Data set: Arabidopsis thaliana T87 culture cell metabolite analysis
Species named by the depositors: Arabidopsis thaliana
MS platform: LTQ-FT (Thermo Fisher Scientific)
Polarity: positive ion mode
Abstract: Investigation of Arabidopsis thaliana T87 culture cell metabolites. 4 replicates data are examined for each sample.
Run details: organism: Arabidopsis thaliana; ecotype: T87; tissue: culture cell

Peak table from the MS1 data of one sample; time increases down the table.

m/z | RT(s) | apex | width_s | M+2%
573.488 | 2966 | 4.8e3 | 12 | -
997.767 | 2968 | 9.8e3 | 41 | -
229.141 | 2968 | 4.2e3 | 8 | -
266.233 | 2969 | 1.0e4 | 13 | -
733.479 | 2970 | 1.3e4 | 41 | -
712.501 | 2970 | 6.6e3 | 19 | -
272.191 | 2970 | 4.6e3 | 16 | -
708.491 | 2972 | 7.4e3 | 45 | -
223.468 | 2972 | 3.6e3 | 11 | -
731.543 | 2973 | 5.6e3 | 28 | -
391.285 | 2973 | 5.4e3 | 11 | -
576.412 | 2974 | 6.0e3 | 18 | -
229.141 | 2974 | 4.7e3 | 10 | -
752.516 | 2974 | 3.8e3 | 5 | -
354.740 | 2974 | 2.7e3 | 20 | -
687.477 | 2976 | 2.8e3 | 16 | -
755.461 | 2976 | 4.5e3 | 28 | -
512.274 | 2976 | 3.0e3 | 9 | -
709.479 | 2977 | 2.5e4 | 42 | -
731.461 | 2977 | 8.0e3 | 39 | -
1023.781 | 2978 | 5.6e3 | 14 | -
644.592 | 2978 | 5.4e3 | 25 | -
704.524 | 2980 | 3.0e4 | 44 | -
686.485 | 2980 | 1.2e4 | 231 | -
713.513 | 2980 | 7.9e3 | 28 | -
575.504 | 2980 | 6.4e3 | 22 | -
709.457 | 2980 | 4.0e3 | 28 | -
702.487 | 2981 | 4.3e3 | 29 | -
729.446 | 2982 | 9.6e3 | 30 | -
1000.785 | 2982 | 9.2e3 | 18 | -
272.191 | 2982 | 4.9e3 | 16 | -
732.465 | 2983 | 4.9e3 | 16 | -
351.254 | 2983 | 2.8e3 | 17 | -
532.385 | 2984 | 4.1e3 | 15 | -
705.506 | 2984 | 2.5e3 | 7 | -
573.489 | 2985 | 6.1e3 | 18 | -
710.483 | 2986 | 1.2e4 | 35 | -
884.594 | 2986 | 7.5e3 | 12 | -
735.495 | 2986 | 7.2e3 | 38 | -
714.516 | 2986 | 3.7e3 | 12 | -
